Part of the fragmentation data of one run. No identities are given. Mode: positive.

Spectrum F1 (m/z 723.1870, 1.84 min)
(441.091,10000),(261.027,5879),(399.081,5508),(381.071,4778)
(321.049,4341),(291.037,1844),(351.061,1666),(279.038,1510)
(273.028,734),(240.023,667),(219.018,620),(333.051,546)
(300.045,517),(695.260,457),(538.687,416),(470.448,394)
(143.010,382),(74.962,339),(70.102,286)

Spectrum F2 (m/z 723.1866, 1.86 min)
(441.092,10000),(261.028,4480),(381.071,4070),(399.081,3682)
(321.049,3201),(279.039,1525),(291.039,1246),(351.060,775)
(240.023,618),(333.048,618),(362.989,490),(405.948,458)
(389.687,432),(306.323,401),(218.903,392),(548.103,388)

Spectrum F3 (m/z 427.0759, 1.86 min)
(261.028,10000),(279.039,4878),(321.050,3835),(291.038,1879)
(243.017,1772),(427.076,1721),(265.022,1598),(201.007,1009)
(189.008,945),(219.018,911),(351.059,829),(273.028,826)
(170.997,610),(399.078,443),(182.996,422),(158.997,378)
(237.028,373),(283.034,354),(231.017,330),(177.007,328)
(381.071,295),(247.013,264)

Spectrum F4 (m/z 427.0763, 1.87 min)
(261.028,10000),(279.039,5474),(321.049,3511),(291.038,1990)
(265.022,1971),(427.074,1714),(243.018,1559),(189.007,1256)
(219.018,1218),(170.997,1059),(201.006,1057),(273.027,906)
(237.028,660),(336.307,633),(351.059,603),(158.996,564)
(87.931,377),(196.010,343)

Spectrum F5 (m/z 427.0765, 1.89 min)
(261.028,10000),(279.039,4565),(321.049,3518),(291.038,2012)
(243.016,2003),(265.023,1782),(427.076,1725),(189.007,1183)
(219.017,1041),(336.401,917),(170.997,893),(237.027,875)
(273.027,775),(201.007,603),(309.048,589),(219.915,505)
(181.205,487),(299.347,470),(90.954,357)

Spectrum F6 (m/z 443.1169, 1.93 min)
(443.113,10000),(281.106,1785),(122.071,1262),(317.084,1235)
(281.149,871),(149.020,229),(311.070,164),(123.079,155)
(125.964,97),(137.825,96)

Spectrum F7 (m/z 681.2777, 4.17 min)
(319.129,10000),(301.118,6060),(337.139,1864),(336.348,1111)
(336.383,1045),(583.449,789),(206.081,773),(313.117,757)
(204.064,730),(513.169,723),(140.071,701),(502.040,630)
(202.110,605),(64.961,590),(119.034,590),(173.034,582)
(181.865,572),(335.971,552)

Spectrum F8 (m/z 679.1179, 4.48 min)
(361.023,10000),(633.111,9985),(487.055,9473),(379.031,2998)
(505.064,2130),(403.033,1500),(343.010,1241),(237.029,1126)
(385.021,1077),(549.096,933),(469.043,923),(427.037,905)
(325.004,898),(471.057,800),(409.107,721),(219.017,707)
(533.359,674)

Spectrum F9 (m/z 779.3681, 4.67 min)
(779.365,10000),(349.147,3333),(336.330,1433),(336.365,851)
(493.226,814),(544.126,793),(375.443,749),(103.057,729)
(261.917,634),(63.044,574),(262.891,564),(90.004,509)
(61.067,480)

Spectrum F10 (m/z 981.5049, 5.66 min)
(981.498,10000),(745.843,1013),(113.060,741),(964.960,622)
(82.868,551),(768.570,507),(262.910,506),(212.779,489)

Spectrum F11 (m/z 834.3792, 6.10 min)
(347.221,10000),(348.225,6450),(427.180,4082),(349.227,3176)
(834.388,2126),(145.086,1696),(329.211,1521),(145.049,1478)
(325.113,1237),(381.070,1080),(427.681,1032),(672.324,903)
(363.058,759),(163.060,722),(326.116,478),(313.273,475)
(213.164,471),(709.277,432),(127.038,426),(327.118,395)
(491.302,367),(508.223,362)

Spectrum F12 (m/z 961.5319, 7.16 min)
(347.222,10000),(348.225,5654),(145.086,3862),(491.302,2358)
(349.228,2216),(492.302,1525),(493.307,1482),(329.213,1129)
(350.229,1111),(494.310,1017),(275.112,965),(330.215,958)
(473.199,897),(482.248,774),(146.089,761),(342.307,605)
(425.924,598),(680.429,521),(341.306,514),(397.667,493)
(167.069,461),(277.200,417)

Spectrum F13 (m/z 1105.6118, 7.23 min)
(347.221,10000),(348.225,5083),(491.300,4180),(492.304,2810)
(349.228,2203),(493.306,1605),(554.288,1273),(329.211,1145)
(494.311,824),(554.788,810),(275.112,667),(350.230,604)
(330.214,561),(635.380,456),(257.101,385),(239.091,377)
(562.271,325),(562.771,318),(801.436,312),(636.383,309)
(329.121,300),(213.163,278)

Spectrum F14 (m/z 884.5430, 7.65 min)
(884.543,10000),(605.240,3340),(545.218,3276),(606.246,2805)
(533.218,1862),(547.234,1727),(607.254,1559),(608.258,1198)
(548.236,882),(534.223,844),(562.257,712),(852.517,644)
(574.220,449),(594.277,425),(866.527,366),(474.205,363)
(593.276,330),(517.224,314),(506.229,295),(530.231,291)
(546.222,254),(856.549,238)

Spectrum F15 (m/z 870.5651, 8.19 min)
(870.564,10000),(592.268,2374),(531.239,1201),(519.239,1175)
(591.260,963),(520.247,757),(533.254,683),(548.278,610)
(593.274,597),(594.279,406),(459.218,360),(838.539,335)
(492.253,250),(460.224,208),(534.256,181),(560.239,144)
(505.220,138),(516.249,108),(532.245,89),(577.243,74)
(503.244,70),(576.275,62)

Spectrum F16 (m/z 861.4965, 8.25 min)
(301.089,10000),(635.463,8735),(385.183,7354),(373.110,6743)
(593.292,6152),(551.284,5806),(775.422,5708),(371.168,5430)
(533.272,5273),(513.226,5039),(607.346,4863),(665.349,4519)
(185.042,4233),(662.398,3979),(315.105,3857),(457.206,3733)
(815.457,3523),(429.173,3516),(677.378,3474),(473.198,3423)
(465.206,3335),(757.415,3184)

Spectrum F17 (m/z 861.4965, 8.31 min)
(649.318,10000),(735.392,10000),(689.350,9380),(815.453,7046)
(425.178,5605),(665.352,5479),(717.380,4993),(775.423,4573)
(635.467,4329),(769.410,2964),(861.484,2727),(551.282,2549)
(729.381,2440),(797.440,2283),(647.338,2103),(505.242,1842)
(625.319,1636),(465.210,1613),(757.410,1583),(745.408,1566)
(533.274,1487),(607.309,1428)

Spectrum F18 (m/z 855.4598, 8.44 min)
(855.459,10000),(577.235,8467),(599.220,7651),(282.980,2683)
(300.990,2188),(595.243,1519),(313.273,1235),(335.259,1196)
(317.180,1059),(617.233,721),(264.970,663),(618.260,610)
(359.031,521),(341.021,403),(201.007,385),(240.969,351)
(246.959,295),(335.191,293),(305.995,268),(95.086,256)
(745.927,242),(182.997,230)

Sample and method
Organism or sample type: Pachypodium horombense
Acquired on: Orbitrap Fusion
Setting: botanical garden, adult live plants
Material: leaf
Project: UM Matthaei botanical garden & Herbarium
